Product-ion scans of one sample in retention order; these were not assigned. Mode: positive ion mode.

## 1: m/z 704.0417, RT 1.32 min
mass/charge	I
644.014	100.00
645.015	13.07
501.540	4.54
519.763	4.40
83.013	3.84
554.799	3.84
560.801	3.69
647.029	3.69
500.806	3.12
648.030	3.12

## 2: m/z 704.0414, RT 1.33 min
mass/charge	I
644.013	100.00
645.017	22.22
622.025	5.92
646.028	4.62
561.760	4.04
83.018	3.61
432.858	3.61
515.711	3.61
361.868	3.32
529.816	3.32

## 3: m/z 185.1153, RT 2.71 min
mass/charge	I
185.114	100.00
163.115	24.37
181.120	10.21
163.076	8.59
143.966	8.12
161.968	7.89
163.002	6.73
144.966	6.03
125.957	5.57
102.967	5.11

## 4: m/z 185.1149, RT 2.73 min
mass/charge	I
185.113	100.00
163.113	22.06
159.975	8.15
135.971	7.67
113.959	6.95
143.959	6.95
84.958	6.48
131.024	6.48
162.991	6.48
164.126	6.48

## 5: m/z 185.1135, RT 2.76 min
mass/charge	I
185.115	100.00
123.946	11.90
181.947	11.90
163.000	11.01
163.112	10.71
170.962	10.42
144.989	10.12
160.971	10.12
167.126	8.63
120.011	8.04

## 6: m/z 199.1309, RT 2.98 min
mass/charge	I
199.129	100.00
177.052	11.28
91.048	9.15
97.065	8.54
175.962	8.23
138.060	7.01
165.056	7.01
175.983	7.01
176.984	6.71
105.025	6.40

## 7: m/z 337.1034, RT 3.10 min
mass/charge	I
337.104	100.00
169.007	3.09
308.271	2.72
195.030	2.53
335.143	2.44
332.732	2.16
200.194	1.87
329.004	1.87
241.016	1.69
331.889	1.69

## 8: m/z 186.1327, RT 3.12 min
mass/charge	I
163.114	100.00
181.124	46.83
145.104	29.10
163.000	12.70
186.132	11.11
140.001	8.20
155.937	8.20
89.039	7.14
145.929	5.82
135.079	5.55

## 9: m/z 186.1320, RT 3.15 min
mass/charge	I
163.115	100.00
127.092	30.42
163.000	19.95
75.021	17.96
181.127	16.46
153.961	9.23
147.110	8.48
164.060	8.48
181.012	8.23
163.060	6.73

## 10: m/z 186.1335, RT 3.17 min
mass/charge	I
163.115	100.00
163.001	35.74
181.127	22.00
93.034	17.19
145.103	13.06
84.953	10.65
83.081	10.31
146.958	10.31
153.958	9.97
179.978	9.62

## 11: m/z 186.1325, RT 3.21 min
mass/charge	I
163.114	100.00
181.126	44.19
163.938	31.67
127.092	26.95
186.131	26.34
163.003	25.71
145.103	14.11
121.061	13.17
164.114	12.85
99.063	10.97

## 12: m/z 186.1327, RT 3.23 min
mass/charge	I
163.114	100.00
145.103	27.08
181.127	13.65
186.130	11.72
181.014	10.24
127.097	7.89
107.046	7.25
144.979	7.04
135.002	6.18
162.988	5.55

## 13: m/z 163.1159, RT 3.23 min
mass/charge	I
140.059	100.00
149.063	83.79
163.114	63.09
145.104	53.17
160.076	49.56
139.036	40.55
115.951	33.33
151.073	31.54
75.022	20.72
84.956	18.02

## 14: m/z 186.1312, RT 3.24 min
mass/charge	I
163.113	100.00
181.128	29.05
163.002	24.22
127.096	16.24
145.107	15.38
181.010	11.68
164.116	9.69
83.084	8.26
75.024	7.98
134.928	7.69

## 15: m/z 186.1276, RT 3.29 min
mass/charge	I
163.116	100.00
181.123	42.21
145.103	27.56
164.113	13.11
107.054	10.00
127.088	9.56
83.083	9.33
162.993	8.89
181.013	8.00
126.055	6.89

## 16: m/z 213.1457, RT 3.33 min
mass/charge	I
213.146	100.00
200.097	7.69
152.071	5.96
177.036	5.58
172.959	5.19
97.063	4.61
163.002	4.61
195.144	4.23
84.955	4.04
193.001	4.04

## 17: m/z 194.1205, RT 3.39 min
mass/charge	I
194.119	100.00
135.040	10.03
89.060	6.69
170.947	6.69
134.958	6.38
177.029	6.08
102.957	5.47
135.007	5.47
150.897	5.47
164.947	4.86

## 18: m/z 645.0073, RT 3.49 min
mass/charge	I
645.005	100.00
337.105	52.75
431.170	43.04
415.496	41.65
591.100	40.26
360.888	38.87
561.511	37.48
568.875	37.48
501.716	34.72
531.464	33.33

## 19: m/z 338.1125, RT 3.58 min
mass/charge	I
338.112	100.00
235.951	16.92
260.989	15.42
286.890	14.43
214.943	12.44
303.896	11.45
286.860	10.45
177.009	9.95
292.879	9.95
313.042	9.95

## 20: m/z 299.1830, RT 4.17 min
mass/charge	I
299.182	100.00
232.908	9.50
261.054	8.10
253.172	7.82
284.303	7.54
258.068	6.98
182.084	6.70
254.951	6.70
260.931	6.70
209.892	6.15

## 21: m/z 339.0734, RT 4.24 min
mass/charge	I
337.109	100.00
339.076	13.34
337.044	11.70
256.879	5.48
130.994	4.93
87.091	3.66
304.025	3.47
135.002	3.29
214.061	3.29
311.064	2.93

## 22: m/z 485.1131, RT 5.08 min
mass/charge	I
485.116	100.00
227.054	2.63
463.979	1.73
219.114	1.61
288.917	1.37
247.078	1.31
387.811	1.25
180.931	1.19
373.117	1.19
245.126	1.13

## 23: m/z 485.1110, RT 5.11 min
mass/charge	I
485.116	100.00
460.043	6.25
382.931	5.60
195.988	5.39
278.980	5.39
287.811	5.39
80.940	5.17
482.362	5.17
369.276	4.31
301.062	3.88

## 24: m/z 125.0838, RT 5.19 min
mass/charge	I
125.082	100.00
93.952	17.09
115.960	13.67

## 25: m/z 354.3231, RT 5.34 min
mass/charge	I
331.306	100.00
354.321	75.54
313.293	22.96
349.314	19.93
332.312	19.64
295.296	12.99
333.300	11.78
182.047	9.06
313.902	9.06
309.028	8.76

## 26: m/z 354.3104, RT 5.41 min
mass/charge	I
331.302	100.00
313.294	26.37
332.305	20.64
131.085	14.90
349.322	10.32
127.092	9.63
135.088	7.11
174.990	7.11
95.028	6.88
129.070	6.65

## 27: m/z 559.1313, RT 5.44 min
mass/charge	I
559.132	100.00
373.106	4.69
223.060	1.65
301.051	1.36
299.064	1.27
357.052	1.18
372.096	1.18
225.058	1.15
371.100	1.06
356.070	1.03

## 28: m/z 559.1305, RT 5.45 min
mass/charge	I
559.131	100.00
373.104	8.65
223.066	4.23
299.062	3.29
225.062	2.91
226.060	2.63
387.745	2.63
289.288	2.35
225.882	2.16
357.076	2.16

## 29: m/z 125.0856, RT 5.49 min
mass/charge	I
115.959	100.00
116.977	61.29

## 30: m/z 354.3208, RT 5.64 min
mass/charge	I
331.307	100.00
354.317	39.58
131.087	36.82
313.297	26.73
312.281	18.41
149.100	16.32
85.097	14.59
332.929	10.77
161.098	10.42
144.089	10.07

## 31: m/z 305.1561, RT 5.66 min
mass/charge	I
305.158	100.00
280.905	12.37
80.941	10.65
163.910	10.65
229.898	10.65
239.110	9.28
236.912	8.94
238.902	8.59
209.094	6.87
276.899	5.50

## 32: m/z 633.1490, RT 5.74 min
mass/charge	I
633.150	100.00
373.101	9.88
357.072	8.72
372.103	7.01
371.100	5.63
300.064	3.89
355.075	3.05
356.074	3.05
374.100	3.02
223.066	2.58

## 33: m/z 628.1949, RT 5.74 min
mass/charge	I
371.104	100.00
355.070	66.46
223.063	41.02
372.104	38.92
356.071	36.18
299.059	32.30
445.119	29.08
429.089	20.84
446.120	18.65
225.043	17.42

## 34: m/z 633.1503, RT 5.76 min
mass/charge	I
633.150	100.00
373.100	13.34
372.106	7.23
223.059	6.64
357.068	6.50
371.096	4.64
225.063	4.61
355.073	4.30
374.100	3.58
447.129	3.30

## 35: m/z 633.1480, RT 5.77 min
mass/charge	I
633.152	100.00
371.101	6.02
356.073	5.43
373.098	4.74
224.068	4.34
285.010	4.34
374.117	3.75
357.077	3.36
177.116	3.16
281.060	3.16

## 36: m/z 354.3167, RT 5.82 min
mass/charge	I
331.303	100.00
354.320	46.90
332.306	27.25
313.281	16.89
131.086	16.55
147.083	14.83
295.282	14.48
117.072	14.14
297.157	11.04
95.016	10.35

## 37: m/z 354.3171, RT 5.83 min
mass/charge	I
331.306	100.00
354.320	39.38
332.303	18.30
313.290	18.14
349.325	14.38
99.057	12.74
131.089	11.93
314.294	10.78
77.001	9.97
350.313	6.54

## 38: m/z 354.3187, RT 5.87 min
mass/charge	I
331.303	100.00
354.322	73.97
332.309	35.86
313.290	25.51
147.082	19.19
314.299	18.43
131.086	17.68
95.013	10.10
199.135	9.34
117.065	8.59

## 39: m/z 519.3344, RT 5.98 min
mass/charge	I
459.301	100.00
347.176	72.90
403.239	46.70
460.305	26.00
291.117	14.71
481.283	14.71
404.245	9.59
348.181	7.89
475.272	7.89
379.966	7.68

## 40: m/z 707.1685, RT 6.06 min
mass/charge	I
707.167	100.00
224.063	8.03
431.087	7.40
358.073	7.09
360.035	7.09
372.100	6.67
373.097	6.57
359.028	6.15
429.093	5.21
448.111	5.21

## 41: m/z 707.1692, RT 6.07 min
mass/charge	I
707.169	100.00
373.100	10.94
371.101	9.09
447.121	9.09
372.104	7.84
357.071	6.30
355.069	5.37
374.101	5.25
361.027	4.24
223.063	3.92

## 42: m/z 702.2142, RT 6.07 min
mass/charge	I
371.103	100.00
355.071	81.25
223.064	52.78
445.118	48.54
429.087	48.27
299.063	34.01
372.105	31.05
359.029	28.25
356.072	27.59
446.120	23.74

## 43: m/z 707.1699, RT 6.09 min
mass/charge	I
707.167	100.00
373.099	12.94
371.098	9.42
357.067	8.54
372.102	8.47
297.089	7.86
355.076	6.77
356.076	6.30
447.121	6.16
223.062	5.15

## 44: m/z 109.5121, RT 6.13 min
mass/charge	I
106.013	100.00
97.007	57.13

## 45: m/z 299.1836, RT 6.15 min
mass/charge	I
299.183	100.00
233.900	12.54
245.221	11.98
207.119	11.42
293.977	9.47
191.073	9.19
253.180	6.68
278.312	6.41
115.955	5.85
239.153	5.85

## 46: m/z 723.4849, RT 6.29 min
mass/charge	I
663.452	100.00
664.455	42.90
685.438	38.60
607.390	29.49
495.265	28.96
608.392	22.79
665.461	21.72
551.331	21.45
706.693	15.82
328.324	13.40

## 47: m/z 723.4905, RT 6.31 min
mass/charge	I
663.457	100.00
607.394	60.30
664.456	56.98
685.434	47.58
551.334	37.57
495.267	30.91
608.403	21.22
552.334	16.21
706.697	14.55
665.446	12.88

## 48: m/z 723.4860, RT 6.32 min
mass/charge	I
663.453	100.00
664.452	36.35
685.433	32.42
551.326	30.30
607.389	27.78
495.267	23.02
608.393	17.15
665.461	16.64
686.433	6.26
706.712	6.19

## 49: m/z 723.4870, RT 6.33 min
mass/charge	I
663.454	100.00
664.455	48.32
607.392	35.06
551.329	20.18
685.435	19.98
495.266	18.27
608.397	16.38
665.461	11.96
496.273	7.99
552.336	7.50

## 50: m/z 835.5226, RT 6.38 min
mass/charge	I
173.076	100.00
686.424	11.73
365.252	11.20
168.076	9.60
818.368	8.00
635.499	7.46
832.048	7.46
282.107	7.20
755.337	7.20
576.404	6.67

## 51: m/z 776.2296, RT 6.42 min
mass/charge	I
371.103	100.00
355.071	81.98
445.119	47.78
299.064	39.84
359.029	35.38
373.099	34.06
356.071	30.08
429.083	30.08
285.010	25.78
446.125	24.46

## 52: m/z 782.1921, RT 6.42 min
mass/charge	I
782.188	100.00
373.095	19.76
371.096	15.97
356.069	14.17
357.071	13.97
299.060	13.57
374.096	13.57
447.113	12.97
361.017	12.57
223.068	12.37

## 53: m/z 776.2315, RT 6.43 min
mass/charge	I
371.101	100.00
355.071	81.20
299.062	53.66
445.123	53.37
223.064	50.15
372.104	40.38
429.089	37.89
359.030	33.67
297.081	33.37
356.076	23.62

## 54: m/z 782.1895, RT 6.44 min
mass/charge	I
782.190	100.00
357.067	36.98
358.072	20.07
373.098	19.08
223.070	18.69
299.070	17.30
301.059	17.09
287.007	16.31
663.457	15.70
431.093	14.71

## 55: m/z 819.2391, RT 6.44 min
mass/charge	I
371.102	100.00
355.072	96.19
503.111	54.69
372.099	44.14
297.080	38.60
299.064	34.50
285.010	32.45
445.122	31.27
429.083	31.01
373.095	28.08

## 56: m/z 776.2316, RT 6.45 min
mass/charge	I
371.105	100.00
355.072	87.60
445.121	67.33
372.105	58.59
429.087	47.92
223.064	41.19
299.060	39.65
356.071	27.22
225.044	20.48
282.050	19.18

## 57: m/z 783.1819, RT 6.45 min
mass/charge	I
781.186	100.00
783.173	24.27
373.094	15.73
374.102	13.87
356.073	13.60
357.066	9.60
124.086	9.33
664.419	9.33
361.021	9.06
663.440	9.06

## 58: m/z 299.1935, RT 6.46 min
mass/charge	I
253.181	100.00
86.011	85.32
257.912	76.49
279.107	76.49
115.948	73.56
82.069	70.59
88.043	67.66
225.150	67.66
239.149	67.66
278.915	64.73

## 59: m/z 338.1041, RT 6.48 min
mass/charge	I
320.131	100.00
212.203	82.85
220.236	74.30
321.308	68.56
277.034	62.88
218.832	60.01
300.894	54.30
336.325	54.30
149.096	48.57
277.236	48.57

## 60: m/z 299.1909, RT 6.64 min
mass/charge	I
253.183	100.00
241.210	93.16
260.122	86.32
89.054	65.91
98.055	63.59
251.904	56.81
191.188	54.52
239.125	50.00
164.094	47.71
133.973	45.45

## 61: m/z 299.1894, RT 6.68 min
mass/charge	I
239.156	100.00
139.085	90.30
253.180	80.67
258.133	77.46
133.093	70.97
263.164	70.97
242.883	67.76
255.102	61.31
235.915	58.06
292.034	58.06

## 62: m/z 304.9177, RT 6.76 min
mass/charge	I
280.899	100.00
264.885	39.69
236.887	36.19
298.909	32.66
303.136	28.64
234.897	27.64
282.893	24.12
244.887	23.11
220.898	21.61
262.886	19.60

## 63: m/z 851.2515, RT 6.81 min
mass/charge	I
355.074	100.00
371.105	90.33
285.010	70.02
372.099	48.63
299.065	34.13
445.129	29.66
446.123	26.56
374.101	21.37
429.085	20.35
341.016	19.31

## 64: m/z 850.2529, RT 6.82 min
mass/charge	I
371.101	100.00
355.072	75.34
299.064	45.80
445.123	43.04
359.031	32.15
372.105	32.15
447.118	27.69
429.091	26.90
446.121	20.34
281.050	16.93

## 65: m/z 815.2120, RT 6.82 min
mass/charge	I
355.071	100.00
299.062	48.93
356.071	34.89
239.092	26.44
357.066	19.52
503.116	15.95
225.044	14.53
429.091	12.74
240.098	12.50
281.050	11.66

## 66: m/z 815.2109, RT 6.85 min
mass/charge	I
355.069	100.00
356.070	29.64
149.043	28.15
239.095	27.15
299.062	24.94
357.069	23.21
266.997	22.22
225.041	20.98
221.083	14.07
241.097	13.57

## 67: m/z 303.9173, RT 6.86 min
mass/charge	I
280.901	100.00
262.897	46.34
282.898	46.34
252.908	44.87
298.910	39.01
281.899	38.04
234.888	21.46
254.904	20.48
209.898	19.51
218.892	18.54

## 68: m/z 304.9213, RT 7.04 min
mass/charge	I
280.900	100.00
282.892	55.88
262.887	35.49
234.895	29.61
298.910	22.63
244.893	18.44
281.900	18.44
253.907	18.17
252.907	17.60
300.907	15.93

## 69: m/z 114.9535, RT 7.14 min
mass/charge	I
92.943	100.00
74.936	88.89
114.955	50.60
102.944	44.45
109.003	41.97
99.974	20.99

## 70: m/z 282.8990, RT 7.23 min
mass/charge	I
261.895	100.00
233.902	33.54
279.905	32.91
238.882	19.62
220.871	18.98
89.057	15.82
133.083	14.56
249.866	14.56
236.883	13.93
251.913	13.93

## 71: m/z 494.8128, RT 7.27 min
mass/charge	I
489.804	100.00
426.803	53.47
318.791	42.02
381.798	38.55
363.785	34.03
471.799	33.33
424.808	32.30
487.811	24.66
415.808	19.45
492.326	18.05

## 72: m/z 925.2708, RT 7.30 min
mass/charge	I
371.103	100.00
355.068	62.26
429.091	53.22
445.123	49.24
372.106	40.94
447.117	29.44
299.061	27.93
356.083	23.96
359.032	17.18
430.088	14.72

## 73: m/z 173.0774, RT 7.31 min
mass/charge	I
173.077	100.00
133.929	16.04
151.942	11.53
114.086	5.76
92.900	4.86
169.957	4.86
126.987	3.96
116.969	3.60
169.931	3.42

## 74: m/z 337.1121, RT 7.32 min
mass/charge	I
117.960	100.00
241.038	91.67
325.227	77.77
156.998	75.01
265.837	66.68
190.955	61.11
227.124	61.11
249.980	61.11
255.042	61.11
171.011	58.36

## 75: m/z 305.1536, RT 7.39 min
mass/charge	I
305.157	100.00
280.902	10.57
252.906	8.81
282.899	5.07
300.909	5.07
236.889	4.74
209.875	3.74
299.907	3.52
211.871	3.41
197.961	3.31

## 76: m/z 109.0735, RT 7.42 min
mass/charge	I
109.073	100.00
97.009	11.33
93.001	6.89
106.012	4.67

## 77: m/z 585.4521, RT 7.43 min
mass/charge	I
585.447	100.00
369.365	18.42
191.035	16.85
293.816	14.73
87.039	13.68
523.403	13.16
523.924	13.16
481.966	12.10
186.979	11.58
393.092	11.58

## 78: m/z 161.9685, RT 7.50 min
mass/charge	I
122.071	100.00
136.087	66.67
94.063	61.90
161.968	61.90
93.054	59.52
114.955	59.52
148.970	57.14
160.087	54.76
116.965	50.00
145.954	50.00

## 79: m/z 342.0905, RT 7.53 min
mass/charge	I
342.091	100.00
327.069	28.54
326.066	19.30
281.061	17.66
294.087	14.94
238.044	13.32
196.103	10.05
279.851	10.05
256.049	9.78
297.101	9.51

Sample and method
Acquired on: maXis
Study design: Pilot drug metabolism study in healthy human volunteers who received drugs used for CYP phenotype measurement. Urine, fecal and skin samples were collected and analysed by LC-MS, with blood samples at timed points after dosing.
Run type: blank
Data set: DrugMetabolism
Tags: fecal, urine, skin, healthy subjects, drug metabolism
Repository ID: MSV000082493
